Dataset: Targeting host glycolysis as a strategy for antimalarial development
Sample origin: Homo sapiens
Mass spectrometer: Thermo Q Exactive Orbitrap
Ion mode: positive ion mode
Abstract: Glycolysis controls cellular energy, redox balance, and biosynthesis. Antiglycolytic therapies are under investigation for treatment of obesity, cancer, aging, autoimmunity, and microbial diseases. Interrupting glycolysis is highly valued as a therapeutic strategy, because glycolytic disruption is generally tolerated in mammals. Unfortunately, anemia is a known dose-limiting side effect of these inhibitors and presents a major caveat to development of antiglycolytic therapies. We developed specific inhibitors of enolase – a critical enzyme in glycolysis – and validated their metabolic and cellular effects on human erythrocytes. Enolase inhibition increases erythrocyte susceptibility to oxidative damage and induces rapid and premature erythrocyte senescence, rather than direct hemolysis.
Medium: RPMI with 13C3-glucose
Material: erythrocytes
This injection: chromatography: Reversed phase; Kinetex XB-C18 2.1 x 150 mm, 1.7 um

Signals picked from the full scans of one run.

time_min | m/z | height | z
1.12 | 616.809 | 2.0e5 | -
1.12 | 582.767 | 1.9e5 | -
1.12 | 430.818 | 1.9e5 | -
1.12 | 818.773 | 1.6e5 | -
1.12 | 848.626 | 1.5e5 | -
1.12 | 176.936 | 1.4e5 | -
1.12 | 329.010 | 1.3e5 | -
1.12 | 245.115 | 1.3e5 | -
1.12 | 187.073 | 1.2e5 | -
1.12 | 185.042 | 1.2e5 | -
1.12 | 276.997 | 1.1e5 | -
1.12 | 201.089 | 1.0e5 | -
1.12 | 152.047 | 8.9e4 | -
1.13 | 231.988 | 3.0e5 | -
1.13 | 514.780 | 2.6e5 | -
1.13 | 210.882 | 2.4e5 | -
1.13 | 249.052 | 2.4e5 | -
1.13 | 530.754 | 2.3e5 | -
1.13 | 219.083 | 2.0e5 | -
1.13 | 898.642 | 1.9e5 | -
1.13 | 150.977 | 1.8e5 | -
1.13 | 598.741 | 1.6e5 | -
1.13 | 178.059 | 1.6e5 | -
1.13 | 199.048 | 1.3e5 | -
1.13 | 387.006 | 1.3e5 | -
1.14 | 325.177 | 2.4e5 | -
1.14 | 138.032 | 1.6e5 | -
1.14 | 79.991 | 1.6e5 | -
1.15 | 351.099 | 1.8e5 | -
1.16 | 224.987 | 3.0e5 | -
1.16 | 137.070 | 2.7e5 | -
1.16 | 189.052 | 2.3e5 | -
1.16 | 259.992 | 1.8e5 | -
1.20 | 128.071 | 2.6e5 | -
1.24 | 157.025 | 2.8e5 | -
1.25 | 243.053 | 1.6e5 | -
1.26 | 379.014 | 2.3e5 | -
1.26 | 316.014 | 1.9e5 | -
1.27 | 159.092 | 3.0e5 | -
1.27 | 314.154 | 2.4e5 | -
1.27 | 295.026 | 2.2e5 | -
1.28 | 241.111 | 2.3e5 | -
1.28 | 511.075 | 2.1e5 | -
1.28 | 134.979 | 1.6e5 | -
1.29 | 311.996 | 2.3e5 | -
1.29 | 194.962 | 2.2e5 | -
1.29 | 372.144 | 1.9e5 | -
1.30 | 209.957 | 2.3e5 | -
1.30 | 373.039 | 1.4e5 | -
1.31 | 418.060 | 1.5e5 | -
1.31 | 240.180 | 1.3e5 | -
1.33 | 176.510 | 2.3e5 | -
1.33 | 210.972 | 2.0e5 | -
1.33 | 214.951 | 1.4e5 | -
1.33 | 261.936 | 1.3e5 | -
1.34 | 152.947 | 2.3e5 | -
1.34 | 210.955 | 2.2e5 | -
1.34 | 297.963 | 1.9e5 | -
1.34 | 273.999 | 1.8e5 | -
1.34 | 166.967 | 1.8e5 | -
1.34 | 241.991 | 1.7e5 | -
1.34 | 263.954 | 1.6e5 | -
1.34 | 176.951 | 1.5e5 | -
1.35 | 146.509 | 1.8e5 | -
1.37 | 207.969 | 1.6e5 | -
1.37 | 129.490 | 1.4e5 | -
1.37 | 176.970 | 1.3e5 | -
1.38 | 317.115 | 3.0e5 | -
1.39 | 373.887 | 1.5e5 | -
1.40 | 114.987 | 2.7e5 | -
1.40 | 135.928 | 1.5e5 | -
1.40 | 302.960 | 1.4e5 | -
1.40 | 179.954 | 1.2e5 | -
1.42 | 230.960 | 2.6e5 | -
1.42 | 98.513 | 2.5e5 | -
1.42 | 120.066 | 1.1e5 | -
1.42 | 243.973 | 1.1e5 | -
1.43 | 313.027 | 2.8e5 | -
1.43 | 237.960 | 2.8e5 | -
1.43 | 182.945 | 2.7e5 | -
1.43 | 117.006 | 2.6e5 | -
1.43 | 177.949 | 1.4e5 | -
1.43 | 214.971 | 9.0e4 | -
1.44 | 116.972 | 3.0e5 | -
1.44 | 193.953 | 2.9e5 | -
1.44 | 303.953 | 2.6e5 | -
1.44 | 198.957 | 2.6e5 | -
1.44 | 239.162 | 1.2e5 | -
1.44 | 157.170 | 1.2e5 | -
1.45 | 271.967 | 2.9e5 | -
1.45 | 328.999 | 2.8e5 | -
1.45 | 203.452 | 2.7e5 | -
1.45 | 154.947 | 2.7e5 | -
1.45 | 127.494 | 1.5e5 | -
1.45 | 107.951 | 1.4e5 | -
1.45 | 146.961 | 1.3e5 | -
1.46 | 341.101 | 1.1e5 | -
1.47 | 152.074 | 2.1e5 | -
1.47 | 327.883 | 9.3e4 | -
1.47 | 335.991 | 7.9e4 | -
1.48 | 212.934 | 2.3e5 | -
1.48 | 257.978 | 2.2e5 | -
1.49 | 290.947 | 1.2e5 | -
1.49 | 196.961 | 8.0e4 | -
1.51 | 191.049 | 2.7e5 | -
1.51 | 79.058 | 2.0e5 | -
1.51 | 65.002 | 2.0e5 | -
1.52 | 292.959 | 1.1e5 | -
1.53 | 275.915 | 9.7e4 | -
1.53 | 238.092 | 7.8e4 | -
1.53 | 230.917 | 7.1e4 | -
1.54 | 204.123 | 2.0e5 | -
1.54 | 221.948 | 1.5e5 | -
1.54 | 159.028 | 1.1e5 | -
1.54 | 175.108 | 7.0e4 | -
1.55 | 139.021 | 2.4e5 | -
1.55 | 197.944 | 2.1e5 | -
1.55 | 127.494 | 1.4e5 | -
1.55 | 154.947 | 8.1e4 | -
1.56 | 79.502 | 2.4e5 | -
1.56 | 340.871 | 2.3e5 | -
1.56 | 201.008 | 8.7e4 | -
1.56 | 112.051 | 8.5e4 | -
1.56 | 191.954 | 7.9e4 | -
1.56 | 377.263 | 6.4e4 | -
1.56 | 241.102 | 6.1e4 | -
1.57 | 261.109 | 5.8e4 | -
1.58 | 317.115 | 8.2e4 | -
1.58 | 238.928 | 5.6e4 | -
1.59 | 120.528 | 3.0e5 | -
1.59 | 221.973 | 2.9e5 | -
1.59 | 122.060 | 2.0e5 | -
1.59 | 118.006 | 1.8e5 | -
1.59 | 112.019 | 1.5e5 | -
1.59 | 135.044 | 5.2e4 | -
1.60 | 236.975 | 2.9e5 | -
1.60 | 199.988 | 2.8e5 | -
1.60 | 110.021 | 2.3e5 | -
1.60 | 78.014 | 1.9e5 | -
1.60 | 210.933 | 1.6e5 | -
1.60 | 303.883 | 1.4e5 | -
1.60 | 301.141 | 1.4e5 | -
1.60 | 193.930 | 7.9e4 | -
1.60 | 157.170 | 7.1e4 | -
1.60 | 140.082 | 5.5e4 | -
1.60 | 169.087 | 5.3e4 | -
1.60 | 166.058 | 4.2e4 | -
1.61 | 213.959 | 2.4e5 | -
1.61 | 156.966 | 2.0e5 | -
1.61 | 233.079 | 1.5e5 | -
1.61 | 74.062 | 1.2e5 | -
1.61 | 303.059 | 1.2e5 | -
1.61 | 215.126 | 7.1e4 | -
1.61 | 258.886 | 6.8e4 | -
1.61 | 165.983 | 5.9e4 | -
1.63 | 90.948 | 2.3e5 | -
1.63 | 163.940 | 2.0e5 | -
1.63 | 118.943 | 1.7e5 | -
1.63 | 153.956 | 1.5e5 | -
1.63 | 72.938 | 1.5e5 | -
1.65 | 278.081 | 2.6e5 | -
1.65 | 102.971 | 2.3e5 | -
1.65 | 157.515 | 2.0e5 | -
1.65 | 350.102 | 1.9e5 | -
1.65 | 223.968 | 1.7e5 | -
1.65 | 182.942 | 6.5e4 | -
1.65 | 185.129 | 5.5e4 | -
1.65 | 125.964 | 5.2e4 | -
1.66 | 117.006 | 2.3e5 | -
1.67 | 147.044 | 2.4e5 | -
1.68 | 364.011 | 2.2e5 | -
1.68 | 183.085 | 2.0e5 | -
1.68 | 122.060 | 1.9e5 | -
1.68 | 653.122 | 1.8e5 | -
1.68 | 424.052 | 1.5e5 | -
1.68 | 221.154 | 1.2e5 | -
1.68 | 327.064 | 9.4e4 | -
1.68 | 112.076 | 8.6e4 | -
1.68 | 139.087 | 5.4e4 | -
1.69 | 245.059 | 2.7e5 | -
1.69 | 546.190 | 2.5e5 | -
1.69 | 76.022 | 2.5e5 | -
1.69 | 173.523 | 2.4e5 | -
1.69 | 324.413 | 2.4e5 | -
1.69 | 142.032 | 2.3e5 | -
1.69 | 219.018 | 1.7e5 | -
1.69 | 154.967 | 1.1e5 | -
1.69 | 239.975 | 6.2e4 | -
1.69 | 458.979 | 6.0e4 | -
1.71 | 187.985 | 2.7e5 | -
1.71 | 119.018 | 2.5e5 | -
1.71 | 230.983 | 2.5e5 | -
1.71 | 311.996 | 2.5e5 | -
1.71 | 207.967 | 2.4e5 | -
1.71 | 205.987 | 2.3e5 | -
1.71 | 236.992 | 2.2e5 | -
1.71 | 275.008 | 2.2e5 | -
1.71 | 185.985 | 2.1e5 | -
1.71 | 170.013 | 2.0e5 | -
1.71 | 103.521 | 1.8e5 | -
